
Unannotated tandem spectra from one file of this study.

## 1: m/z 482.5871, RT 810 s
482.5871 | 100 / 180.9171 | 1
